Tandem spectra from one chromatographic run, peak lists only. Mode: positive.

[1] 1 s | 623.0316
623.0321=100
540.0027=79
477.9837=32
558.0134=26
475.9868=18
455.9795=15
393.9603=15
413.9657=12
415.9626=9
541.0054=8
331.9387=7
351.9454=6
457.9774=5
289.9253=5

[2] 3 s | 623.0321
623.0322=100
540.0020=82
558.0132=34
477.9831=32
475.9887=18
393.9598=16
455.9794=15
413.9673=12
415.9634=11
541.0053=9
331.9404=9
351.9465=8
457.9754=6
289.9247=5
353.9424=5

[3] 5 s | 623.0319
623.0318=100
540.0022=86
477.9821=31
558.0132=31
393.9600=19
475.9877=19
455.9803=16
415.9630=12
413.9660=11
541.0045=10
331.9386=10
351.9455=7
353.9421=5
457.9764=5
289.9245=4

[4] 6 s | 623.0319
623.0320=100
540.0023=85
477.9826=33
558.0127=32
475.9871=20
393.9599=18
455.9798=15
413.9675=12
415.9625=11
541.0051=10
331.9388=9
289.9245=6
351.9465=5
457.9760=5
353.9441=4

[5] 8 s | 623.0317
623.0313=100
540.0024=85
477.9834=35
558.0134=32
475.9869=19
393.9595=16
455.9789=15
413.9666=12
415.9627=10
541.0053=10
331.9389=9
351.9478=8
289.9246=5
457.9790=5
353.9421=5

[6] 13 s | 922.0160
235.0334=100
219.0577=95
268.9803=33
415.1679=31
191.0482=26
387.1582=19
207.0224=19
469.1670=17
383.0798=12
432.9968=11
515.0035=9
555.2520=9
251.0128=8
237.0342=8
441.1591=8
922.0132=8
399.0582=8
497.1717=8
344.9688=7
398.0921=7
236.0366=7
484.1733=7

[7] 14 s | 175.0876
70.0128=100
130.0589=23
116.0288=11
175.0885=6
71.0163=3
158.0583=3
72.0286=3

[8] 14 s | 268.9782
211.0815=100
183.0827=19
165.0696=18
141.0290=18
210.0970=14
212.0844=9
98.0149=5
120.0399=4
86.0119=3

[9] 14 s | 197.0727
99.0099=100
110.0295=64
183.0826=62
155.0830=43
128.0190=39
122.0306=37
95.0141=37
112.0321=29
116.9460=21
84.0327=21
110.0542=20
98.9304=20
167.0639=15
83.0102=14
150.9353=13
80.9946=11
180.0459=11
112.9932=10
195.0588=10
82.0030=10
67.0035=9
127.0116=9

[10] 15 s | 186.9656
84.9914=100
104.9484=70
114.0000=49
169.0647=45
112.9930=39
84.0320=29
116.0291=23
141.0657=22
112.0339=20
120.9746=17
86.0112=16
185.0604=15
138.9888=14
96.0360=12
70.0130=12
157.0647=11
101.9648=11
95.0064=11
136.9923=11
99.0111=10
118.9760=9
119.9787=9

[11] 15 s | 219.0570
98.9298=100
104.0624=57
116.9450=42
134.9596=33
116.0295=23
152.9680=16
70.0129=16
140.0312=16
177.0298=15
159.0155=14
146.0339=9
158.0570=9
110.0298=8
95.0154=8
219.0583=7
134.0228=6
144.0682=6
117.0328=5
105.0664=5
133.0020=5
194.9896=5
122.0337=5

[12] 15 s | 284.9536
152.0219=100
209.0656=13
134.9924=11
181.0664=11
153.0073=10
153.0231=8
127.0471=5
70.0128=5
139.0129=3

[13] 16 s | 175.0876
70.0127=100
130.0585=20
116.0289=13
71.0159=5
175.0873=4
70.9969=3
158.0587=3

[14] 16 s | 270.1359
211.0814=100
165.0695=21
183.0827=21
141.0291=20
270.1359=17
210.0971=14
212.0844=10
98.0143=5
120.0399=5
86.0119=4

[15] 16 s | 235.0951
110.0284=100
235.0953=51
162.0691=14
82.0029=10
207.0976=8
217.0829=7
92.9983=6
83.0113=6
154.0391=6
111.0320=5
166.0280=4
70.0126=4
149.0356=4

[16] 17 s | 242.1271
141.0290=100
225.0985=96
170.0365=34
112.0081=29
84.0319=25
86.0117=20
185.0625=13
197.1003=11
155.0478=10
226.1015=10
242.1277=9
169.0287=7
134.0585=7
112.0332=7
142.0322=6
179.0857=6
157.0629=5
114.0133=4
139.0487=4
140.0337=4
151.0876=4
67.9962=3

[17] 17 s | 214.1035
155.0470=100
127.0472=61
98.0147=32
84.9913=21
112.9917=9
70.0128=9
214.1046=8
156.0506=7
125.0308=5
128.0518=4
82.0163=3

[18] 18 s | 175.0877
70.0128=100
130.0584=22
116.0290=18
175.0875=5
71.0162=4
72.0286=4
98.0144=3
158.0605=3

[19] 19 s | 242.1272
141.0291=100
225.0989=96
112.0083=36
170.0366=36
84.0321=27
86.0118=24
197.1001=15
185.0625=10
242.1282=10
179.0877=10
226.1026=9
134.0581=7
155.0472=7
142.0324=6
169.0288=6
82.0160=5
112.0335=5
127.0470=5
114.0129=5
151.0872=4
157.0623=4
207.0856=3

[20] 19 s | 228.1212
141.0655=100
169.0649=93
125.0311=71
209.1021=54
154.0390=40
98.0145=37
99.0104=23
70.0126=14
181.1040=11
84.0322=9
228.1212=9
124.0354=7
170.0681=7
210.1046=7
142.0498=7
153.0309=6
126.0349=6
142.0685=5
96.0349=5
112.0328=5
226.1317=5
112.0081=4

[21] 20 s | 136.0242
118.9942=100
136.0238=55
91.9777=17
119.9967=9
93.9936=6
109.0077=5

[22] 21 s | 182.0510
91.0072=100
136.0382=72
119.0083=62
123.0041=51
95.0033=38
107.0055=21
92.0115=9
147.0090=8
109.0214=6
118.0235=6
137.0408=5
86.0116=5
120.0111=5
105.0005=5
124.0071=4
103.0109=3

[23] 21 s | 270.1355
211.0815=100
141.0291=21
165.0695=16
183.0828=14
270.1363=12
212.0848=9
210.0975=7
98.0146=4
120.0399=4
86.0120=4
137.0077=3

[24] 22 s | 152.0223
134.9923=100
109.9923=42
152.0220=33
70.0128=17
127.0482=11
134.0203=11
128.0061=10
82.0161=8
106.9916=8
135.9948=7
84.9909=4
79.9751=4
81.9912=4
109.0084=3
92.9623=3

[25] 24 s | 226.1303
125.0312=100
209.1019=97
154.0393=61
181.1031=20
84.0320=19
70.0128=15
211.1174=15
127.0473=13
112.0332=11
99.0468=10
138.0901=10
210.1052=10
153.0313=9
226.1303=8
98.0143=8
183.1188=7
126.0343=6
155.0435=6
169.0647=5
112.9927=5
136.0743=5
141.0653=5

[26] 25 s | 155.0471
155.0473=100
70.0127=62
127.0471=45
82.0159=43
84.9913=16
99.0462=8
153.0307=7
98.0144=7
110.0175=4
83.0223=3
71.0159=3
114.0007=3
125.0320=3
128.0496=2

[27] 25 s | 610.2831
286.1214=100
610.2831=76
127.0472=62
155.0473=60
456.2023=28
189.0577=25
553.2593=25
422.1947=22
268.1092=22
325.1360=21
287.1244=17
171.0444=11
250.0966=10
554.2632=8
457.2060=7
70.0126=6
156.0502=6
423.1974=5
128.0510=5
297.1382=5
592.2717=4
343.1478=4

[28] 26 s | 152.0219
134.9924=100
70.0128=35
109.9917=32
152.0224=29
127.0472=29
82.0156=20
134.0194=13
99.0466=9
106.9920=9
79.9750=7
84.9905=7
135.9952=6
81.9906=5
128.0055=5
106.0236=4
110.0159=4
92.9625=4
98.0139=4
109.0064=4
125.0320=3

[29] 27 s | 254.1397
195.0845=100
167.0856=29
125.0313=21
254.1401=10
196.0874=9
98.0148=9
194.1006=6
70.0126=3

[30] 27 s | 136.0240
118.9945=100
136.0241=58
91.9776=23
93.9938=7
119.9972=5
109.0079=5

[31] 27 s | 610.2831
286.1216=100
610.2841=75
127.0472=60
155.0471=60
189.0579=30
456.2030=29
553.2588=25
422.1955=23
325.1361=23
268.1092=22
287.1248=16
250.0968=12
171.0446=12
554.2627=9
70.0130=7
457.2059=7
592.2727=5
423.1982=5
343.1471=5
128.0505=5
297.1387=4
228.0740=4

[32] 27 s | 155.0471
155.0475=100
70.0125=67
82.0157=56
127.0472=43
72.8851=9
98.0144=9
132.9188=9
150.9336=8
90.9015=8
84.9922=8
83.0227=7
99.0465=7
153.0318=6
108.9155=5
110.0183=4
125.0323=4
79.9994=3
128.0515=3
67.9940=2
109.0356=2
142.9160=2

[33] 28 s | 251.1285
110.0286=100
195.0845=65
178.1033=30
251.1287=20
167.0856=20
125.0314=16
223.1306=8
166.0289=7
83.0114=7
136.0242=7
98.0148=6
82.0036=6
92.9980=6
111.0313=6
86.0483=5
95.0145=5
234.1003=5
194.1010=4
179.1064=3

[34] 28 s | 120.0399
103.0098=100
91.0073=41
105.0011=22
76.9884=15
102.0020=14
95.0027=14
120.0403=13
104.0135=8
118.0248=7
93.0228=5
80.9841=4
106.0040=4
64.9852=4
92.0086=3

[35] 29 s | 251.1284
110.0285=100
195.0843=57
136.0241=50
178.1031=31
251.1287=21
167.0853=17
125.0314=12
166.0284=8
223.1299=7
82.0035=6
83.0114=6
98.0145=6
92.9980=6
95.0146=5
111.0314=5
86.0482=5
234.1001=5
194.1004=4
190.1046=4
137.0258=4
120.0410=3
233.1147=3

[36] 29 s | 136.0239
118.9946=100
136.0240=49
91.9776=25
93.9939=7
119.9945=5
109.0076=5

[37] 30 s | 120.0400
103.0100=100
91.0069=52
105.0011=24
120.0399=20
104.0120=13
102.0020=11
118.0239=9
76.9880=9
95.0029=9
80.9846=8
92.0113=6
117.0162=3

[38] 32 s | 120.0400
103.0096=100
91.0074=52
105.0010=29
120.0402=14
95.0032=13
76.9877=12
102.0020=12
118.0230=11
80.9836=8
104.0117=7
93.0208=6
92.0136=4
117.0152=3

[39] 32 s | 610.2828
286.1215=100
610.2832=76
155.0471=57
127.0471=56
456.2026=27
189.0578=25
553.2591=23
422.1951=23
325.1351=19
268.1089=19
287.1243=15
171.0448=11
250.0964=10
457.2047=8
554.2620=7
70.0125=6
423.1969=5
156.0494=5
343.1475=5
128.0498=5
297.1384=4
326.1396=4

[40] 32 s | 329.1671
127.0472=100
155.0472=68
120.0402=40
70.0127=24
166.0535=22
169.1015=16
98.9302=9
272.1403=6
128.0506=6
116.9444=4
156.0510=4
197.1006=4
285.0579=4
303.0693=4
264.1032=4
132.0428=3
175.0764=3
134.9581=3

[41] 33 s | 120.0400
103.0102=100
91.0071=53
120.0395=22
76.9874=17
105.0018=15
104.0123=9
102.0025=9
95.0028=7
92.0114=7
118.0235=6
80.9838=3
77.9903=3

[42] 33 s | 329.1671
127.0472=100
155.0471=71
120.0402=41
70.0129=25
166.0537=22
169.1016=17
98.9300=11
116.9443=7
128.0501=7
156.0509=6
272.1402=6
303.0696=5
134.9586=5
197.0998=4
175.0755=4
285.0580=4
149.0246=4
264.1019=3
136.0237=3
132.0421=3
226.1291=3

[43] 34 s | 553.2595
229.0941=100
155.0471=78
127.0475=75
553.2592=49
399.1773=30
496.2355=27
268.1093=22
325.1359=21
422.1955=20
286.1211=16
171.0442=15
230.0974=14
250.0963=10
70.0126=10
136.0237=8
132.0269=8
128.0504=7
400.1810=7
497.2400=7
156.0493=6
423.1972=5
297.1366=5

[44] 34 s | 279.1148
120.0401=100
132.0270=38
86.0120=11
103.0101=9
121.0436=8

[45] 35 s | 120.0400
103.0098=100
91.0077=46
105.0009=24
120.0388=15
118.0227=12
95.0042=10
76.9876=10
104.0131=9
102.0014=6
92.0115=6
106.0031=4

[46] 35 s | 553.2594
229.0943=100
127.0473=76
155.0473=72
553.2595=43
399.1783=31
496.2362=24
325.1354=21
268.1094=21
286.1212=20
422.1945=17
171.0447=14
230.0975=12
70.0128=12
250.0970=11
132.0270=9
497.2370=7
400.1799=6
156.0510=6
128.0501=5
297.1387=5
423.1973=4
228.0742=4

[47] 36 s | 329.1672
127.0473=100
155.0471=75
70.0126=24
169.1018=19
120.0397=19
98.9300=18
116.9449=14
303.0707=10
166.0541=9
134.9580=9
264.1033=8
128.0500=7
285.0587=6
156.0485=6
132.0414=6
272.1419=6
149.0240=5
197.0999=4
292.0975=4
136.0241=4
175.0765=3
152.9715=3

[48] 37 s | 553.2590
229.0943=100
155.0473=70
127.0472=68
553.2590=45
399.1771=30
496.2359=23
268.1093=21
325.1353=19
286.1212=19
422.1957=18
171.0447=17
230.0974=12
70.0130=11
250.0970=10
132.0271=7
497.2377=6
400.1801=6
156.0490=6
128.0499=5
456.2017=5
423.1996=4
228.0742=4

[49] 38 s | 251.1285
136.0242=100
195.0846=77
110.0285=70
178.1036=22
167.0858=19
125.0309=13
251.1300=12
98.0150=8
223.1302=7
137.0269=7
166.0287=6
194.0987=5
83.0117=5
118.9946=5
84.0315=4
92.9980=4
111.0319=4
82.0030=3
70.0129=3
95.0147=3

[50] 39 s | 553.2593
229.0940=100
127.0471=72
155.0470=71
553.2586=42
399.1777=26
496.2353=24
268.1090=22
325.1351=21
286.1213=20
171.0442=17
422.1937=16
230.0976=13
70.0124=13
250.0962=9
156.0505=8
132.0270=8
128.0497=7
228.0741=6
497.2383=6
400.1786=6
189.0578=5
456.2019=5

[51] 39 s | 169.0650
70.0126=100
169.0651=58
98.0150=39
134.0218=35
96.0344=23
71.9930=22
104.0136=17
141.0658=17
121.0432=15
152.0361=15
124.0361=10
167.0470=7
154.0361=6
71.0151=6
113.0640=6
120.0395=5
103.0104=5
123.0506=5
97.0332=4
139.0524=4
150.0201=4
153.0296=4

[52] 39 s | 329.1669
127.0471=100
155.0471=66
70.0127=28
98.9303=24
116.9445=16
169.1015=15
303.0693=15
149.0232=10
285.0581=9
134.9590=7
156.0504=6
272.1421=6
145.0377=6
128.0500=5
226.1318=5
175.0769=4
197.0991=4
132.0414=4
152.9717=4
120.0409=4
110.0285=4
213.0951=3

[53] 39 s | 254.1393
195.0844=100
136.0243=38
167.0853=24
197.1003=19
125.0310=16
98.0149=15
169.1008=12
196.0879=10
254.1402=7
150.9340=6
194.0997=5
70.0121=4
152.0724=4
110.0284=3
122.0555=3

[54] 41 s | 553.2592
229.0943=100
127.0471=88
155.0469=84
553.2590=44
286.1208=39
399.1768=29
268.1096=28
171.0443=23
496.2353=22
325.1355=21
422.1958=17
456.2015=13
230.0977=12
250.0964=12
189.0570=11
70.0125=11
132.0275=9
156.0486=8
497.2380=7
400.1803=6
343.1468=6
326.1406=5

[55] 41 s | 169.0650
70.0127=100
169.0654=52
134.0219=48
96.0354=33
98.0144=31
152.0342=20
121.0406=17
71.9913=15
104.0135=11
107.0175=11
141.0644=11
103.0096=10
125.0317=10
124.0363=9
108.0245=9
154.0392=8
109.0338=7
71.0168=6
99.0178=6
133.0366=5
113.0667=5
95.0123=5

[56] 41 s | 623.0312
623.0309=100
540.0019=87
477.9828=32
558.0141=28
475.9867=14
455.9799=14
393.9594=13
415.9633=11
413.9675=11
541.0047=9
331.9384=8
300.1375=7
351.9446=6
127.0472=6
155.0468=6
457.9759=6
289.9251=5
269.9152=4

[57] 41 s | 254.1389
195.0840=100
167.0862=36
136.0231=33
197.0997=19
125.0306=19
98.0150=14
150.9332=11
196.0876=10
254.1384=9
169.1007=9
110.0297=7
132.9195=7
194.0990=6
70.0125=5
122.0558=4
127.0476=4
152.0716=4
98.9317=4
124.0730=3
84.0326=3

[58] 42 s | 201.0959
98.9301=100
116.9441=55
134.9583=37
86.0480=21
152.9710=20
128.0678=8
153.0676=6
126.0526=5
99.9328=5
114.0506=4
155.0853=4
141.0640=4
136.9926=4
112.9922=4
71.9001=4
173.0981=4
84.0321=4
183.0823=4
113.9994=3

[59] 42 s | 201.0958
98.9301=100
116.9444=69
134.9587=41
86.0482=36
152.9726=14
153.0668=11
84.0314=8
173.0961=7
114.0508=7
126.0516=6
84.9916=5
114.0007=4
70.0127=4
158.0388=4
128.0691=3
71.9941=3

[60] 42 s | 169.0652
134.0208=100
169.0650=47
70.0136=34
152.0356=22
96.0351=22
121.0407=16
94.0191=16
124.0371=12
98.0160=11
108.0258=10
98.0474=9
109.0313=9
139.0532=8
104.0138=8
141.0688=8
84.0328=7
91.0079=7
112.9908=7
81.0096=7
153.0331=6
139.0868=6
150.0198=6

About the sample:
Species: Xenorhabdus hominickii
Mass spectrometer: impact HD
Extract: methanol
Medium: DSMZ medium 1
Strain: DSM 17903
Setting: growth temperature 30 C
Study: Untargeted LC-MS/MS bacterial exometabolome
MassIVE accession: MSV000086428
